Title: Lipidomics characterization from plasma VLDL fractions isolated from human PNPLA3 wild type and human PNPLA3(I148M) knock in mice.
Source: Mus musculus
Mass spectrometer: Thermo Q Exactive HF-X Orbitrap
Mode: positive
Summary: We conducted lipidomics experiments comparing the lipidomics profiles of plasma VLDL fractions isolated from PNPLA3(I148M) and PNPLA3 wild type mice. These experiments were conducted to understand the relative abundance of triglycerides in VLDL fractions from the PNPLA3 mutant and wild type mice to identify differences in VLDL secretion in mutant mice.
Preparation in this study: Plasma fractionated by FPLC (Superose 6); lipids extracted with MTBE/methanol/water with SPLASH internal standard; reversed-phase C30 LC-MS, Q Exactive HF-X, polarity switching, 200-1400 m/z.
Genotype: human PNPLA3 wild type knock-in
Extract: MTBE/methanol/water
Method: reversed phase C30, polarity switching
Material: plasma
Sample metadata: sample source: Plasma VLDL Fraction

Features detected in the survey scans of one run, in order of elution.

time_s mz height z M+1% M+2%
731 814.7150 3.7e5 - - -
731 304.2493 2.5e5 - - -
731 547.3996 2.4e5 - - -
731 787.7096 2.2e5 - - -
731 563.5338 2.1e5 - - -
731 535.5023 1.9e5 - - -
731 210.1603 1.7e5 - - -
731 277.2019 1.5e5 - - -
731 740.5784 1.2e5 - - -
732 350.2665 2.9e5 - - -
732 288.9219 2.3e5 - - -
732 318.3002 1.4e5 - - -
733 201.6379 4.0e5 - - -
733 771.6939 3.3e5 - - -
733 201.6436 3.2e5 - - -
733 546.4886 2.9e5 - - -
733 201.8889 2.3e5 - - -
733 244.1656 2.0e5 - - -
733 255.1450 1.6e5 - - -
734 681.5791 5.2e5 - - -
734 725.5561 2.5e5 - - -
734 323.1451 2.5e5 - - -
734 276.1067 2.0e5 - - -
734 202.1381 2.0e5 - - -
734 751.6327 1.8e5 - - -
734 546.2854 1.7e5 - - -
734 263.1865 1.7e5 - - -
734 269.1972 1.5e5 - - -
734 201.1598 1.4e5 - - -
734 407.3349 1.3e5 - - -
734 384.3259 1.3e5 - - -
734 225.1960 1.2e5 - - -
735 251.1114 5.4e5 - - -
735 353.1545 5.2e5 - - -
735 237.0958 4.6e5 - - -
735 360.3233 4.4e5 - - -
735 722.5894 2.6e5 - - -
735 223.1187 2.5e5 - - -
735 241.0696 2.4e5 - - -
735 329.1933 2.0e5 - - -
735 227.1870 2.0e5 - - -
735 245.1718 1.8e5 - - -
735 533.5409 1.7e5 - - -
735 201.8942 1.5e5 - - -
735 208.1194 6.0e5 - - -
735 269.0645 4.3e5 - - -
735 477.4782 3.8e5 - - -
735 706.5381 3.1e5 - - -
735 215.0790 2.8e5 - - -
735 331.1125 2.6e5 - - -
735 268.1021 2.6e5 - - -
735 367.1706 2.4e5 - - -
735 243.1453 2.4e5 - - -
735 325.1610 2.3e5 - - -
735 749.6330 2.3e5 - - -
735 283.2244 2.2e5 - - -
735 295.1877 2.1e5 - - -
735 231.0937 2.1e5 - - -
735 301.1618 1.9e5 - - -
735 290.2338 1.5e5 - - -
736 549.5361 5.7e5 - - -
736 409.3131 5.3e5 - - -
736 339.1386 5.0e5 - - -
736 393.4219 4.9e5 - - -
736 388.8007 4.6e5 - - -
736 215.1504 4.3e5 - - -
736 279.2179 3.8e5 - - -
736 700.6363 3.6e5 - - -
736 375.3891 3.5e5 - - -
736 344.2279 3.3e5 - - -
736 277.1282 3.1e5 - - -
736 567.4923 3.0e5 - - -
736 275.1232 2.9e5 - - -
736 311.1437 2.7e5 - - -
736 269.1721 2.7e5 - - -
736 254.1241 2.6e5 - - -
736 205.1449 2.6e5 - - -
736 271.2266 2.6e5 - - -
736 815.7159 2.5e5 - - -
736 750.7226 2.4e5 - - -
736 682.5818 2.4e5 - - -
736 325.1982 2.1e5 - - -
736 240.1082 2.1e5 - - -
736 231.1198 2.0e5 - - -
736 237.1343 1.9e5 - - -
736 211.1805 1.9e5 - - -
736 207.0853 1.7e5 - - -
737 283.0801 5.6e5 - - -
737 709.6919 4.9e5 - - -
737 265.0907 4.6e5 - - -
737 223.0699 4.0e5 - - -
737 281.1219 3.8e5 - - -
737 738.2743 2.9e5 - - -
737 282.1172 2.8e5 - - -
737 669.6213 2.8e5 - - -
737 223.1917 2.7e5 - - -
737 761.1310 2.6e5 - - -
737 663.6403 2.4e5 - - -
737 266.1473 2.1e5 - - -
737 229.1659 2.1e5 - - -
737 297.1670 2.0e5 - - -
737 226.1298 2.0e5 - - -
737 204.1595 1.5e5 - - -
738 224.9304 4.2e5 - - -
738 736.6346 4.1e5 - - -
738 798.7200 3.6e5 - - -
738 760.6706 3.4e5 - - -
738 577.5672 3.1e5 - - -
738 319.1725 3.0e5 - - -
738 327.1773 2.7e5 - - -
738 243.1563 2.4e5 - - -
738 1021.8524 2.3e5 - - -
738 232.1122 2.2e5 - - -
738 297.1220 1.6e5 - - -
738 414.2697 1.4e5 - - -
739 720.6369 4.3e5 1 68 -
739 279.1063 3.5e5 - - -
739 265.1657 2.5e5 - - -
739 341.1933 2.4e5 - - -
739 226.1913 2.3e5 - - -
739 244.1404 2.3e5 - - -
739 374.3029 2.1e5 - - -
739 453.3253 2.0e5 - - -
739 311.1826 1.8e5 - - -
739 725.7238 1.7e5 - - -
739 251.1252 1.6e5 - - -
740 395.3526 4.1e5 - - -
740 215.1140 3.7e5 - - -
740 241.1659 3.5e5 - - -
740 339.1772 3.5e5 - - -
740 875.7565 3.3e5 - - -
740 376.3186 3.2e5 - - -
740 749.7243 2.7e5 - - -
740 665.6021 2.2e5 - - -
740 668.6657 2.1e5 - - -
740 268.1762 2.0e5 - - -
740 301.4873 1.9e5 - - -
740 309.2278 1.7e5 - - -
741 753.7196 5.1e5 1 58 -
741 755.6782 5.0e5 - - -
741 761.6879 4.5e5 - - -
741 556.5301 4.0e5 - - -
741 505.5095 4.0e5 - - -
741 522.5079 3.8e5 - - -
741 267.1814 3.4e5 - - -
741 725.6884 3.2e5 - - -
741 331.1724 3.1e5 - - -
741 253.1408 3.0e5 - - -
741 299.2581 2.9e5 - - -
741 710.6951 2.7e5 - - -
741 347.3365 2.6e5 - - -
741 389.3021 2.5e5 - - -
741 267.1569 2.5e5 - - -
741 955.7573 2.5e5 - - -
741 266.1726 2.3e5 - - -
741 272.1549 2.3e5 - - -
741 315.1222 2.3e5 - - -
741 231.0935 2.2e5 - - -
741 257.1607 1.8e5 - - -
741 550.5390 1.8e5 - - -
741 595.5233 1.8e5 - - -
741 384.3256 1.6e5 - - -
741 337.2343 1.5e5 - - -
742 346.3330 5.8e5 - - -
742 786.5258 4.4e5 - - -
742 406.3291 3.4e5 - - -
742 381.1492 3.0e5 - - -
742 517.2564 2.5e5 - - -
742 289.1621 1.9e5 - - -
742 351.3298 1.7e5 - - -
742 741.5540 5.4e5 - - -
742 281.1356 3.9e5 - - -
742 474.3904 3.9e5 - - -
742 392.3133 3.9e5 - - -
742 763.5362 2.8e5 - - -
742 285.1669 2.7e5 - - -
742 279.1814 2.0e5 - - -
742 323.1825 1.9e5 - - -
742 338.2174 1.7e5 - - -
742 210.0985 1.4e5 - - -
743 829.6174 2.9e5 - - -
743 780.5112 2.8e5 - - -
743 277.1406 2.8e5 - - -
743 551.2410 2.4e5 - - -
743 279.0933 2.3e5 - - -
743 203.1390 2.1e5 - - -
743 309.2033 1.8e5 - - -
743 790.5881 1.7e5 - - -
744 785.6880 3.2e5 - - -
744 731.6664 3.0e5 - - -
744 310.2351 2.4e5 - - -
744 415.2115 2.1e5 - - -
744 751.6332 1.8e5 - - -
745 679.5754 5.9e5 - - -
745 610.1846 3.3e5 - - -
745 611.1855 2.2e5 - - -
745 700.6367 2.1e5 - - -
745 235.1302 2.0e5 - - -
745 331.2090 1.7e5 - - -
745 706.5945 1.6e5 - - -
745 246.2428 1.5e5 - - -
745 240.1530 1.5e5 - - -
745 275.2774 1.5e5 - - -
746 786.6851 3.3e5 - - -
746 281.1972 3.1e5 - - -
746 388.2542 1.7e5 - - -
746 425.3664 1.6e5 - - -
746 512.3012 1.2e5 - - -
746 365.1925 1.2e5 - - -
747 265.2022 1.7e5 - - -
747 211.1806 1.6e5 - - -
747 211.0927 1.4e5 - - -
747 723.7072 1.4e5 - - -
747 266.1967 1.3e5 - - -
747 455.3774 1.2e5 - - -
747 306.0313 1.2e5 - - -
748 213.1962 2.9e5 - - -
749 241.2023 2.5e5 - - -
749 210.1795 1.7e5 - - -
750 261.0658 4.7e5 - - -
750 393.3362 3.9e5 - - -
750 323.2984 3.1e5 - - -
750 242.0348 2.7e5 - - -
750 224.1758 2.7e5 - - -
750 256.0869 2.5e5 - - -
750 202.1437 2.2e5 - - -
750 330.0313 1.8e5 - - -
750 248.0454 1.6e5 - - -
750 280.0967 1.5e5 - - -
750 408.3323 1.3e5 - - -
750 431.3841 1.2e5 - - -
750 240.1810 1.2e5 - - -
751 202.1381 1.6e5 - - -
751 277.0693 1.4e5 - - -
752 240.1899 1.2e5 - - -
753 293.2334 3.0e5 - - -
753 226.0121 1.6e5 - - -
753 233.1536 1.4e5 - - -
753 214.1802 1.2e5 - - -
753 343.0449 1.4e5 - - -
754 211.1918 5.2e5 - - -
754 237.1710 4.3e5 - - -
754 213.0870 2.6e5 - - -
754 255.1815 2.4e5 - - -
754 274.2014 1.8e5 - - -
754 231.1351 1.5e5 - - -
754 452.3583 1.5e5 - - -
754 293.2699 1.4e5 - - -
754 280.1761 1.4e5 - - -
754 512.3012 1.4e5 - - -
754 208.1332 1.3e5 - - -
754 279.1575 1.3e5 - - -
754 249.1462 1.2e5 - - -
755 411.3512 2.7e5 - - -
755 227.1867 2.2e5 - - -
755 790.5392 2.1e5 - - -
755 229.1547 2.1e5 - - -
755 513.4197 1.9e5 - - -
755 323.1454 1.5e5 - - -
755 366.1395 1.5e5 - - -
755 783.6578 1.5e5 - - -
755 311.2557 1.4e5 - - -
755 313.1168 1.3e5 - - -
755 256.1907 1.3e5 - - -
756 227.1755 2.6e5 - - -
756 337.2344 1.6e5 - - -
756 425.2873 1.5e5 - - -
756 248.1242 1.4e5 - - -
756 302.2336 1.4e5 - - -
757 369.2976 1.6e5 - - -
757 251.2230 1.2e5 - - -
758 214.1299 2.3e5 - - -
759 226.9515 1.9e5 - - -
759 333.1526 1.4e5 - - -
759 506.5130 1.4e5 - - -
759 228.1456 1.3e5 - - -
759 307.0315 1.2e5 - - -
760 253.2023 2.3e5 - - -
760 219.1451 2.1e5 - - -
760 224.1501 1.6e5 - - -
760 231.1592 1.4e5 - - -
760 229.1047 1.3e5 - - -
761 393.3395 2.1e5 - - -
762 255.1063 3.2e5 - - -
762 306.2719 2.3e5 - - -
762 469.3933 1.9e5 - - -
762 297.1219 1.8e5 - - -
762 585.4772 1.4e5 - - -
762 811.5953 1.2e5 - - -
762 307.2489 1.2e5 - - -
762 405.1257 1.2e5 - - -
763 350.2983 1.8e5 - - -
763 331.0315 1.3e5 - - -
764 287.1826 1.3e5 - - -
765 211.1441 1.2e5 - - -
766 656.5257 1.9e5 - - -
766 820.5892 1.4e5 - - -
767 212.1587 1.9e5 - - -
767 420.3319 1.5e5 - - -
767 512.3009 1.2e5 - - -
768 721.5861 5.5e5 1 51 -
768 209.1398 4.6e5 - - -
768 786.6831 2.4e5 - - -
768 730.6624 2.3e5 - - -
768 563.5338 2.3e5 - - -
768 294.1549 2.2e5 - - -
768 398.7622 1.6e5 - - -
768 751.6334 1.5e5 - - -
768 252.1447 1.5e5 - - -
768 717.6145 1.4e5 - - -
768 339.2139 1.4e5 - - -
768 381.1494 1.2e5 - - -
769 651.5671 2.9e5 1 44 -
769 359.1674 1.9e5 - - -
769 301.1621 1.7e5 - - -
769 213.1710 1.4e5 - - -
769 203.1504 1.2e5 - - -
769 629.5034 1.2e5 - - -
769 758.5054 3.2e5 - - -
769 259.1401 2.1e5 - - -
769 758.6741 1.8e5 - - -
769 260.1354 1.7e5 - - -
769 216.1456 1.2e5 - - -
770 399.3083 2.7e5 - - -
770 207.1603 2.6e5 - - -
770 243.1089 2.0e5 - - -
770 313.1982 2.0e5 - - -
770 201.1598 1.7e5 - - -
770 761.6717 1.7e5 - - -
770 745.6951 1.5e5 - - -
770 258.1561 1.3e5 - - -
771 706.5945 1.7e5 - - -
771 249.1707 1.3e5 - - -
771 226.0991 1.2e5 - - -
772 746.6623 1.7e5 - - -
772 306.0313 1.4e5 - - -
772 685.5896 1.2e5 - - -
773 837.5916 5.0e5 1 60 22
773 251.1864 3.4e5 - - -
773 683.4908 1.6e5 - - -
773 248.1353 1.5e5 - - -
773 270.2427 1.5e5 - - -
773 787.5954 1.3e5 - - -
773 321.2036 1.2e5 - - -
774 740.5232 3.3e5 1 51 -
774 367.3248 3.2e5 - - -
774 466.4048 2.5e5 - - -
774 557.4454 1.5e5 - - -
774 754.5275 1.4e5 - - -
775 721.5080 3.7e5 1 46 -
775 833.5701 3.5e5 - - -
775 792.5433 3.4e5 1 59 -
775 341.2662 2.2e5 - - -
775 659.5137 2.2e5 - - -
775 423.3452 2.2e5 - - -
775 666.4639 2.0e5 - - -
775 721.6218 1.9e5 - - -
775 345.0472 1.6e5 - - -
775 228.1168 1.2e5 - - -
775 263.2228 1.2e5 - - -
775 333.2397 1.2e5 - - -
775 246.1205 1.2e5 - - -
776 371.2769 4.9e5 - - -
776 776.5477 4.3e5 1 48 38
776 251.1501 3.1e5 - - -
776 733.5073 3.0e5 1 61 -
776 699.6404 2.2e5 1 64 -
776 765.5391 1.7e5 - - -
776 287.1465 1.5e5 - - -
776 210.1602 1.5e5 - - -
776 293.1722 1.4e5 - - -
777 801.4952 6.2e5 1 56 17
777 221.1398 3.3e5 - - -
777 261.1312 2.6e5 - - -
777 344.0470 1.7e5 - - -
777 308.2431 1.6e5 - - -
777 329.0291 1.6e5 - - -
777 567.4922 1.5e5 - - -
777 269.1607 1.5e5 - - -
777 313.1619 1.3e5 - - -
777 591.5645 1.2e5 - - -
777 701.4101 3.2e5 - - -
777 343.1541 1.8e5 - - -
777 268.1398 1.5e5 - - -
777 337.2343 1.5e5 - - -
777 353.9362 1.3e5 - - -
777 293.2698 1.2e5 - - -
778 736.5070 4.1e5 1 49 -
778 328.2540 2.5e5 - - -
778 277.2021 1.2e5 - - -
779 708.5118 4.3e5 - - -
779 766.5391 3.2e5 - - -
779 421.3518 1.4e5 - - -
779 251.1253 1.4e5 - - -
780 277.2385 2.2e5 - - -
780 288.9219 2.1e5 - - -
780 345.1884 1.7e5 - - -
780 231.1200 1.5e5 - - -
780 283.1875 1.4e5 - - -
781 709.5168 3.3e5 - - -
